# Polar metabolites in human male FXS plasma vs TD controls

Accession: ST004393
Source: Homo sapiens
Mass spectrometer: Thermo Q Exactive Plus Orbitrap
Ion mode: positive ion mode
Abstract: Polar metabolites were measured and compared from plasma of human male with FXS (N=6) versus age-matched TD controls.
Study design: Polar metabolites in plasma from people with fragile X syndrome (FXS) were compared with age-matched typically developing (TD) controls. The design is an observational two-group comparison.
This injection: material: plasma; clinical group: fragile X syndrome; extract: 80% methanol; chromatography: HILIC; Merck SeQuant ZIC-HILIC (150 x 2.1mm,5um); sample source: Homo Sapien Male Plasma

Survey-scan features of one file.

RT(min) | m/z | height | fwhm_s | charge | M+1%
6.65 | 158.040 | 8.0e4 | 20 | - | -
6.65 | 257.258 | 7.8e4 | 14 | - | -
6.65 | 284.331 | 6.7e4 | 14 | - | -
6.68 | 117.077 | 3.3e5 | 16 | - | -
6.68 | 157.133 | 2.3e5 | 74 | - | -
6.68 | 255.155 | 2.2e5 | 59 | - | -
6.68 | 191.102 | 1.6e5 | 14 | - | -
6.68 | 158.117 | 1.2e5 | 34 | - | -
6.68 | 144.138 | 1.1e5 | 66 | - | -
6.68 | 496.339 | 1.1e5 | 37 | - | -
6.68 | 150.112 | 1.1e5 | 56 | - | -
6.68 | 245.149 | 1.0e5 | 24 | - | -
6.68 | 154.086 | 9.1e4 | 67 | - | -
6.68 | 228.134 | 8.7e4 | 24 | - | -
6.70 | 138.052 | 2.4e5 | 10 | - | -
6.72 | 194.048 | 3.0e5 | 13 | - | -
6.72 | 311.021 | 1.9e5 | 20 | - | -
6.72 | 120.084 | 1.4e5 | 14 | - | -
6.72 | 268.186 | 1.3e5 | 41 | - | -
6.72 | 368.166 | 1.2e5 | 6 | - | -
6.72 | 220.093 | 1.2e5 | 17 | - | -
6.72 | 71.062 | 1.0e5 | 23 | - | -
6.72 | 280.186 | 1.0e5 | 36 | - | -
6.72 | 146.092 | 9.5e4 | 23 | - | -
6.72 | 381.180 | 6.1e4 | 10 | - | -
6.75 | 116.059 | 5.3e5 | 13 | - | -
6.75 | 116.084 | 4.6e5 | 4 | - | -
6.75 | 116.078 | 3.1e5 | 10 | - | -
6.75 | 116.030 | 2.9e5 | 13 | - | -
6.75 | 116.063 | 2.8e5 | 14 | - | -
6.75 | 116.081 | 2.0e5 | 16 | - | -
6.75 | 212.139 | 2.0e5 | 74 | - | -
6.75 | 247.106 | 1.7e5 | 26 | - | -
6.75 | 184.181 | 1.6e5 | 97 | - | -
6.75 | 182.129 | 1.6e5 | 66 | - | -
6.75 | 327.158 | 1.5e5 | 14 | - | -
6.75 | 126.091 | 1.4e5 | 14 | - | -
6.75 | 198.112 | 1.3e5 | 26 | - | -
6.75 | 225.144 | 1.3e5 | 59 | - | -
6.75 | 239.248 | 1.2e5 | 71 | - | -
6.75 | 214.082 | 1.0e5 | 9 | - | -
6.75 | 160.181 | 8.0e4 | 31 | - | -
6.75 | 137.107 | 7.7e4 | 19 | - | -
6.75 | 252.191 | 7.7e4 | 24 | - | -
6.75 | 181.133 | 5.9e4 | 7 | - | -
6.77 | 91.055 | 5.1e5 | 20 | - | -
6.77 | 116.060 | 3.2e5 | 11 | - | -
6.77 | 146.165 | 2.1e5 | 81 | - | -
6.77 | 153.066 | 2.1e5 | 34 | - | -
6.77 | 169.097 | 1.8e5 | 80 | - | -
6.77 | 98.060 | 1.8e5 | 16 | - | -
6.77 | 148.087 | 1.7e5 | 19 | - | -
6.77 | 127.106 | 1.6e5 | 23 | - | -
6.77 | 211.106 | 1.4e5 | 19 | - | -
6.77 | 251.054 | 1.3e5 | 29 | - | -
6.77 | 120.066 | 1.3e5 | 23 | - | -
6.77 | 91.095 | 1.2e5 | 21 | - | -
6.77 | 179.118 | 1.2e5 | 31 | - | -
6.77 | 242.158 | 1.1e5 | 16 | - | -
6.77 | 302.159 | 1.0e5 | 14 | - | -
6.77 | 103.123 | 9.4e4 | 70 | - | -
6.77 | 201.160 | 8.6e4 | 17 | - | -
6.77 | 177.095 | 8.1e4 | 16 | - | -
6.77 | 200.139 | 8.1e4 | 16 | - | -
6.80 | 206.024 | 3.7e5 | 21 | - | -
6.80 | 96.068 | 2.9e5 | 17 | - | -
6.80 | 95.049 | 2.3e5 | 13 | - | -
6.80 | 118.065 | 2.3e5 | 23 | - | -
6.80 | 294.202 | 1.5e5 | 51 | - | -
6.80 | 282.202 | 6.9e4 | 14 | - | -
6.80 | 197.092 | 6.4e4 | 13 | - | -
6.80 | 153.121 | 5.7e4 | 14 | - | -
6.82 | 171.090 | 4.5e5 | 16 | - | -
6.82 | 180.113 | 1.9e5 | 37 | - | -
6.82 | 234.123 | 1.8e5 | 16 | - | -
6.82 | 191.186 | 1.7e5 | 21 | - | -
6.82 | 171.075 | 1.7e5 | 13 | - | -
6.82 | 180.102 | 1.6e5 | 20 | - | -
6.82 | 124.041 | 1.3e5 | 70 | - | -
6.82 | 187.144 | 1.2e5 | 29 | - | -
6.82 | 315.017 | 1.0e5 | 17 | - | -
6.82 | 96.064 | 9.3e4 | 14 | - | -
6.82 | 175.086 | 8.8e4 | 21 | - | -
6.84 | 226.045 | 3.7e5 | 16 | - | -
6.84 | 250.093 | 3.5e5 | 69 | - | -
6.84 | 172.133 | 3.2e5 | 14 | - | -
6.84 | 170.085 | 3.2e5 | 13 | - | -
6.84 | 179.154 | 3.1e5 | 21 | - | -
6.84 | 170.086 | 2.3e5 | 7 | - | -
6.84 | 121.065 | 2.2e5 | 16 | - | -
6.84 | 137.079 | 2.1e5 | 16 | - | -
6.84 | 198.123 | 1.9e5 | 17 | - | -
6.84 | 230.150 | 1.5e5 | 69 | - | -
6.84 | 365.105 | 1.5e5 | 29 | - | -
6.84 | 210.123 | 1.4e5 | 63 | - | -
6.84 | 264.191 | 1.4e5 | 29 | - | -
6.84 | 191.081 | 1.2e5 | 64 | - | -
6.84 | 132.065 | 1.1e5 | 20 | - | -
6.84 | 202.155 | 9.6e4 | 23 | - | -
6.84 | 137.082 | 8.5e4 | 10 | - | -
6.84 | 172.144 | 8.5e4 | 10 | - | -
6.84 | 223.144 | 8.3e4 | 10 | - | -
6.84 | 223.107 | 8.3e4 | 10 | - | -
6.84 | 215.102 | 7.9e4 | 56 | - | -
6.84 | 158.092 | 7.9e4 | 7 | - | -
6.84 | 108.081 | 6.2e4 | 11 | - | -
6.84 | 196.144 | 5.9e4 | 11 | - | -
6.87 | 114.103 | 4.8e5 | 80 | - | -
6.87 | 152.118 | 4.1e5 | 69 | - | -
6.87 | 288.155 | 2.2e5 | 10 | - | -
6.87 | 172.096 | 2.2e5 | 19 | - | -
6.87 | 181.097 | 1.8e5 | 84 | - | -
6.87 | 118.123 | 1.2e5 | 50 | - | -
6.87 | 185.128 | 1.2e5 | 67 | - | -
6.87 | 222.123 | 9.9e4 | 53 | - | -
6.87 | 248.233 | 8.0e4 | 51 | - | -
6.87 | 151.061 | 7.5e4 | 14 | - | -
6.87 | 114.078 | 7.2e4 | 9 | - | -
6.87 | 115.050 | 7.1e4 | 9 | - | -
6.87 | 157.170 | 6.5e4 | 13 | - | -
6.89 | 140.082 | 2.1e5 | 69 | - | -
6.89 | 170.129 | 1.9e5 | 99 | - | -
6.89 | 192.113 | 1.5e5 | 64 | - | -
6.89 | 239.149 | 8.4e4 | 33 | - | -
6.89 | 133.076 | 7.8e4 | 13 | - | -
6.89 | 169.133 | 7.7e4 | 14 | - | -
6.89 | 147.076 | 7.4e4 | 11 | - | -
6.91 | 290.159 | 2.0e5 | 20 | - | -
6.91 | 156.113 | 1.8e5 | 70 | - | -
6.91 | 219.134 | 1.3e5 | 11 | - | -
6.91 | 204.113 | 1.2e5 | 30 | - | -
6.91 | 216.113 | 1.2e5 | 34 | - | -
6.91 | 182.092 | 1.2e5 | 71 | - | -
6.91 | 211.107 | 1.2e5 | 9 | - | -
6.91 | 225.123 | 6.6e4 | 11 | - | -
6.91 | 149.082 | 6.5e4 | 10 | - | -
6.91 | 127.058 | 5.6e4 | 7 | - | -
6.94 | 128.118 | 4.0e5 | 94 | - | -
6.94 | 127.050 | 1.3e5 | 13 | - | -
6.94 | 276.144 | 1.3e5 | 9 | - | -
6.94 | 161.092 | 1.1e5 | 10 | - | -
6.94 | 90.055 | 8.9e4 | 71 | - | -
6.96 | 128.953 | 1.8e5 | 11 | - | -
6.96 | 279.100 | 6.0e4 | 7 | - | -
6.99 | 97.992 | 3.4e5 | 76 | - | -
6.99 | 162.133 | 3.4e5 | 7 | - | -
7.01 | 219.097 | 4.6e5 | 11 | - | -
7.01 | 271.077 | 2.2e5 | 11 | - | -
7.01 | 130.050 | 1.2e5 | 23 | - | -
7.01 | 208.181 | 1.1e5 | 11 | - | -
7.03 | 200.068 | 3.2e5 | 11 | - | -
7.03 | 164.067 | 2.5e5 | 54 | - | -
7.03 | 161.165 | 2.0e5 | 133 | - | -
7.06 | 162.136 | 4.1e5 | 4 | - | -
7.06 | 125.038 | 1.7e5 | 26 | - | -
7.08 | 85.029 | 2.3e5 | 10 | - | -
7.08 | 124.041 | 1.5e5 | 23 | - | -
7.10 | 212.999 | 5.0e5 | 14 | - | -
7.10 | 279.159 | 1.9e5 | 16 | - | -
7.10 | 161.114 | 1.9e5 | 14 | - | -
7.10 | 222.112 | 1.8e5 | 37 | - | -
7.10 | 253.147 | 1.1e5 | 56 | - | -
7.13 | 403.009 | 1.7e5 | 14 | - | -
7.13 | 200.184 | 1.4e5 | 41 | - | -
7.15 | 167.154 | 2.7e5 | 48 | - | -
7.15 | 323.217 | 2.3e5 | 7 | - | -
7.15 | 159.149 | 1.6e5 | 74 | - | -
7.18 | 173.092 | 3.6e5 | 28 | - | -
7.18 | 162.081 | 2.3e5 | 14 | - | -
7.18 | 197.089 | 2.2e5 | 13 | - | -
7.18 | 162.088 | 1.9e5 | 20 | - | -
7.18 | 162.145 | 1.9e5 | 17 | - | -
7.18 | 119.085 | 1.0e5 | 80 | - | -
7.20 | 141.138 | 2.9e5 | 81 | - | -
7.20 | 162.084 | 2.8e5 | 18 | - | -
7.20 | 279.191 | 1.3e5 | 14 | - | -
7.20 | 416.036 | 1.0e5 | 9 | - | -
7.22 | 169.035 | 2.6e5 | 14 | - | -
7.22 | 210.196 | 2.6e5 | 116 | - | -
7.22 | 87.044 | 1.9e5 | 14 | - | -
7.22 | 149.026 | 9.3e4 | 13 | - | -
7.25 | 203.139 | 3.2e5 | 21 | - | -
7.25 | 101.108 | 3.0e5 | 50 | - | -
7.25 | 112.076 | 2.4e5 | 17 | - | -
7.25 | 156.102 | 1.2e5 | 10 | - | -
7.25 | 105.074 | 1.2e5 | 21 | - | -
7.25 | 365.105 | 1.2e5 | 13 | - | -
7.25 | 131.162 | 1.0e5 | 36 | - | -
7.25 | 264.191 | 8.3e4 | 16 | - | -
7.25 | 339.373 | 6.7e4 | 11 | - | -
7.27 | 241.129 | 3.0e5 | 14 | - | -
7.27 | 284.196 | 2.1e5 | 13 | - | -
7.27 | 247.128 | 1.6e5 | 11 | - | -
7.27 | 416.373 | 1.4e5 | 17 | - | -
7.27 | 122.071 | 9.5e4 | 26 | - | -
7.27 | 124.041 | 9.0e4 | 14 | - | -
7.27 | 87.056 | 6.5e4 | 26 | - | -
7.29 | 428.275 | 1.9e5 | 19 | - | -
7.29 | 316.189 | 1.3e5 | 16 | - | -
7.29 | 183.160 | 9.7e4 | 11 | - | -
